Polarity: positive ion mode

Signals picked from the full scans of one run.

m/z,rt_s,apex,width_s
274.875,47,4.3e2,4
442.796,47,3.9e2,3
862.602,47,1.8e2,3
946.567,47,1.7e2,3
358.837,47,1.6e2,4
1116.490,47,1.4e2,3
510.784,47,1.3e2,3
276.876,47,1.2e2,3
612.717,47,1.0e2,3
678.704,47,9.0e1,3
426.825,47,7.7e1,3
932.599,47,7.5e1,3
1074.499,47,7.2e1,3
1282.417,47,7.0e1,3
594.747,47,6.9e1,3
1352.402,47,6.7e1,3
1214.427,47,6.4e1,3
1538.299,47,5.7e1,2
1520.316,47,5.5e1,3
290.845,47,3.3e3,3
542.730,47,1.5e3,3
292.847,47,1.3e3,3
458.767,47,1.2e3,3
122.923,47,1.1e3,3
544.729,47,8.3e2,3
208.885,47,6.6e2,3
460.768,47,5.9e2,3
528.759,47,2.7e2,3
626.696,47,2.4e2,3
710.656,47,2.4e2,2
794.621,47,2.3e2,3
546.730,47,2.2e2,4
694.682,47,1.9e2,3
878.585,47,1.9e2,3
444.796,47,1.9e2,3
778.646,47,1.9e2,3
962.542,47,1.8e2,3
880.582,47,1.7e2,3
712.658,47,1.6e2,3
190.912,47,1.6e2,4
628.694,47,1.5e2,3
780.646,47,1.4e2,3
1048.515,47,1.3e2,3
1114.498,47,1.2e2,3
1368.369,47,9.6e1,2
207.893,47,9.5e1,3
1130.469,47,9.4e1,2
954.537,47,8.0e1,3
1123.474,47,7.7e1,2
1436.356,47,6.8e1,2
1081.496,47,6.6e1,2
1207.441,47,6.1e1,2
1298.397,47,6.1e1,2
374.809,48,2.5e2,3
124.924,48,2.4e2,4
294.848,48,1.7e2,4
1166.464,48,7.3e1,3
1218.434,48,7.2e1,3
208.971,49,1.2e3,2
185.033,49,4.0e2,2
212.849,49,2.6e2,3
222.032,49,1.8e2,2
104.103,50,5.5e2,3
174.895,50,1.5e2,4
184.076,50,1.1e2,3
133.061,50,9.5e1,3
446.756,50,9.2e1,2
134.046,50,6.5e1,3
305.135,50,8.9e1,3
258.110,51,7.2e1,3
186.019,51,5.8e1,3
130.048,51,3.8e2,4
102.055,51,9.7e1,4
149.065,51,6.5e1,4
147.077,52,3.2e2,4
104.071,52,8.1e1,3
215.022,52,6.7e1,4
219.029,53,1.6e2,4
563.234,53,6.5e1,2
455.115,54,8.0e2,3
138.054,54,2.8e2,3
116.068,55,4.1e2,3
247.045,55,1.2e2,5
161.092,55,6.0e1,3
503.212,56,6.5e1,3
265.018,56,5.6e1,3
543.131,56,8.6e2,3
382.079,56,7.8e2,5
325.113,56,5.9e2,2
365.104,56,5.4e2,5
263.016,56,3.9e2,11
335.063,56,3.8e2,3
723.199,56,3.8e2,4
343.125,56,3.5e2,2
490.179,56,2.3e2,3
685.242,56,1.5e2,2
1065.316,56,1.4e2,3
712.197,56,1.3e2,2
1407.429,56,1.2e2,2
707.219,56,1.1e2,4
475.179,56,5.5e1,5
276.119,57,6.0e2,3
127.039,57,2.8e2,3
145.051,57,1.9e2,3
277.110,57,1.7e2,2
163.062,57,1.2e2,3
123.055,57,1.1e2,2
279.049,57,7.3e1,4
1080.279,57,6.6e1,3
348.070,57,5.5e2,2
383.078,57,5.3e2,5
738.153,57,2.1e2,3
484.118,57,2.0e2,2
514.129,57,1.1e2,4
576.099,57,1.1e2,3
541.136,57,1.1e2,3
476.167,57,9.2e1,4
558.081,57,7.8e1,4
414.050,57,5.5e1,3
396.036,58,1.2e2,5
366.112,58,9.3e1,3
837.129,58,5.9e1,6
836.128,58,5.7e1,5
776.125,58,5.9e1,3
517.009,60,7.8e1,5
118.087,61,8.4e1,4
277.972,62,6.7e1,5
247.045,62,6.1e1,3
277.973,67,1.1e2,5
276.122,71,8.0e1,5
381.082,75,9.3e1,4
118.086,77,1.3e2,4
484.120,78,1.4e2,3
348.069,79,6.1e2,3
277.032,79,8.0e1,4
261.058,79,5.9e1,4
150.059,86,1.3e2,5
133.033,86,9.0e1,4
242.993,88,1.6e2,4
222.062,88,5.7e1,4
169.013,89,2.6e2,3
227.018,89,1.8e2,4
449.976,89,1.2e2,3
462.982,89,1.1e2,3
113.024,89,8.5e1,3
125.024,89,8.1e1,3
450.979,89,8.0e1,4
141.019,89,6.7e1,4
143.035,89,6.6e1,4
337.089,89,2.0e2,3
393.984,90,3.7e2,3
437.974,90,3.2e2,3
438.980,90,2.5e2,3
129.018,90,2.3e2,4
139.002,90,2.0e2,4
440.981,90,1.2e2,4
111.009,90,7.4e1,5
157.014,90,7.0e1,4
215.017,90,1.4e2,3
165.055,100,1.8e2,8
141.961,101,6.3e1,27
123.044,102,1.8e2,7
322.086,109,8.6e1,5
330.067,110,6.8e1,4
332.138,110,9.6e1,3
113.035,111,9.3e1,3
158.964,111,6.1e1,15
165.053,113,4.0e2,2
147.045,113,8.9e1,3
183.087,113,7.5e1,3
166.061,113,5.7e1,4
182.080,113,5.5e2,3
136.075,113,2.2e2,3
307.079,113,2.0e2,4
613.160,113,1.8e2,3
123.045,113,9.3e1,4
101.023,114,1.0e2,3
346.059,114,9.3e1,3
289.974,114,7.6e1,2
484.115,114,5.6e1,3
269.164,114,5.7e1,2
348.071,118,2.0e2,3
132.101,118,3.4e2,3
268.099,119,1.2e3,4
269.110,119,3.2e2,3
136.062,119,2.5e2,3
158.962,120,7.7e1,10
284.100,123,5.8e1,3
132.099,123,5.0e2,3
152.058,123,1.2e2,3
141.961,127,5.6e1,16
261.145,132,8.4e1,3
538.132,138,6.5e1,4
130.968,144,6.6e1,114
305.124,146,8.7e1,3
128.953,149,5.9e1,120
167.091,153,1.7e2,3
121.085,153,9.7e1,2
113.965,157,5.5e1,34
220.119,163,2.3e2,3
259.046,171,6.7e1,4
219.055,171,5.9e1,4
474.173,176,2.3e2,3
319.138,176,1.5e2,2
113.966,181,6.6e1,74
298.098,182,5.4e1,3
501.128,183,8.6e1,2
235.147,186,5.9e1,3
448.198,189,1.9e2,4
188.071,191,4.3e2,4
205.099,192,2.3e2,3
189.076,192,1.1e2,3
561.247,196,1.0e2,3
231.171,201,1.1e2,3
611.164,211,5.8e1,3
158.963,212,1.0e2,129
563.139,216,1.1e2,3
1161.302,216,1.1e2,2
1215.225,216,6.4e1,2
582.156,217,1.4e3,3
584.165,217,1.0e2,4
580.145,217,8.9e1,3
613.141,217,6.5e1,4
608.109,217,6.4e1,2
177.056,219,5.7e1,5
243.049,223,5.8e1,3
595.169,227,1.6e2,4
680.073,228,5.5e1,5
584.160,229,7.1e1,3
581.149,232,3.7e3,3
603.133,232,1.4e2,4
563.139,232,1.3e2,3
580.145,232,8.5e1,3
613.145,232,8.3e1,3
565.153,233,4.0e3,3
587.141,233,1.3e2,3
547.154,234,1.0e2,4
664.076,235,1.9e2,3
633.146,235,1.8e2,3
665.084,235,1.5e2,3
1221.324,235,7.9e1,2
611.148,236,6.7e3,3
612.169,236,2.7e3,4
449.110,236,2.1e2,3
643.154,236,1.5e2,3
1275.254,236,9.3e1,3
615.150,236,6.1e1,4
610.156,236,1.9e2,4
515.151,237,5.5e1,3
757.217,238,5.9e1,4
595.171,240,1.6e2,3
337.060,241,8.4e1,4
587.140,244,1.2e2,3
245.186,244,9.7e1,3
547.147,244,8.1e1,3
565.153,244,2.8e3,3
340.075,245,5.2e2,3
730.051,245,1.7e2,3
437.992,245,1.2e2,4
727.213,245,8.7e1,2
434.021,246,7.3e1,3
449.104,247,1.8e3,3
450.113,247,4.9e2,3
448.100,248,8.2e1,3
565.150,250,4.7e3,4
566.160,250,1.7e3,4
547.148,250,1.9e2,3
618.069,250,7.8e1,4
1151.293,250,6.5e1,2
1182.216,250,6.2e1,3
587.141,250,1.9e2,3
236.183,256,3.7e2,3
596.174,257,3.7e3,3
433.113,257,3.8e2,3
617.151,257,2.4e2,5
649.087,257,1.9e2,4
1242.243,257,1.8e2,3
1211.321,257,1.1e2,3
648.080,258,2.5e2,4
480.225,260,4.0e2,3
130.968,262,6.1e1,32
757.201,263,5.3e3,3
565.159,263,2.1e2,4
779.189,263,1.2e2,2
811.124,264,9.5e1,2
787.211,265,3.0e3,3
626.183,265,3.0e3,3
482.240,265,3.2e2,3
647.163,265,2.1e2,4
809.193,265,5.6e1,5
678.094,266,1.7e2,4
463.128,266,1.6e2,3
679.094,266,1.4e2,4
1302.265,266,8.8e1,3
480.225,268,3.6e2,4
128.953,268,5.8e1,50
611.161,269,6.2e1,3
158.963,270,1.1e2,43
482.239,270,1.8e2,3
801.231,271,5.5e1,4
683.150,272,4.0e2,3
595.173,272,1.4e2,6
433.114,273,4.5e2,3
757.200,275,1.5e2,3
787.220,276,8.6e1,3
347.168,278,8.3e1,2
339.073,279,1.6e2,3
323.132,279,7.0e1,3
503.193,280,2.9e2,3
311.130,280,1.0e2,3
520.199,280,8.9e1,3
757.202,280,3.0e2,3
787.212,281,7.1e1,5
147.044,281,1.5e2,3
463.123,283,4.1e2,3
130.968,284,6.7e1,48
449.110,284,2.7e2,3
339.080,285,5.7e1,4
321.063,286,8.0e1,3
479.123,286,7.3e1,3
823.214,291,9.4e1,4
147.045,291,7.9e1,3
801.229,291,4.5e3,3
855.152,291,6.0e1,2
741.204,292,5.6e3,3
763.189,292,1.1e2,4
177.057,292,7.1e1,4
805.227,292,6.1e1,4
331.083,292,2.7e2,4
493.135,292,2.5e2,3
771.208,293,9.9e3,4
1564.360,293,6.1e1,4
1594.360,293,5.5e1,4
793.198,293,2.0e2,4
825.134,293,1.4e2,3
655.187,295,2.2e2,2
182.191,299,7.4e1,4
639.194,302,9.4e2,3
577.158,306,2.8e2,4
625.178,307,1.9e2,3
741.206,308,6.6e2,3
801.224,309,9.0e1,3
771.218,310,3.6e2,4
353.089,315,1.9e2,3
130.968,315,6.7e1,34
859.196,316,3.0e2,4
493.125,318,3.8e3,3
985.266,318,7.4e2,3
495.142,318,3.8e2,3
1038.175,318,1.1e2,3
492.126,318,9.7e1,3
588.082,318,9.1e1,3
592.059,318,6.1e1,4
331.080,319,9.9e1,2
829.187,319,1.0e2,5
463.124,320,2.8e2,3
493.134,331,2.6e2,5
831.240,331,1.6e2,4
493.139,331,2.8e2,3
689.210,332,4.2e2,4
659.203,339,7.9e1,3
801.224,340,2.1e2,4
801.232,341,2.5e2,4
689.211,343,4.5e2,3
130.967,346,5.7e1,6
411.040,347,2.7e2,4
579.141,349,6.2e1,2
130.968,384,7.3e1,71
158.961,391,1.2e2,4
158.963,393,1.5e2,268
128.953,404,6.6e1,97
130.968,421,7.3e1,67
331.081,425,3.8e2,5
527.155,427,1.8e2,3
351.213,430,7.2e2,4
710.372,430,3.9e2,3
293.211,430,3.9e2,4
195.141,430,1.6e2,4
276.207,430,1.6e2,4
149.135,430,6.5e1,3
715.377,430,5.5e1,2
275.199,430,6.1e2,4
711.374,430,2.9e2,3
364.136,430,1.9e2,4
383.154,430,1.1e2,4
679.442,430,8.3e1,3
352.225,431,1.6e2,4
128.953,437,6.0e1,30
527.160,437,8.6e1,6
527.155,438,9.5e1,4
128.954,442,5.4e1,17
714.406,456,3.9e2,3
195.139,456,2.2e2,4
717.413,456,1.2e2,3
307.087,456,1.0e2,5
353.229,456,6.1e2,4
295.227,456,3.5e2,4
277.217,456,2.7e2,4
266.061,456,1.0e2,4
385.174,456,1.0e2,4
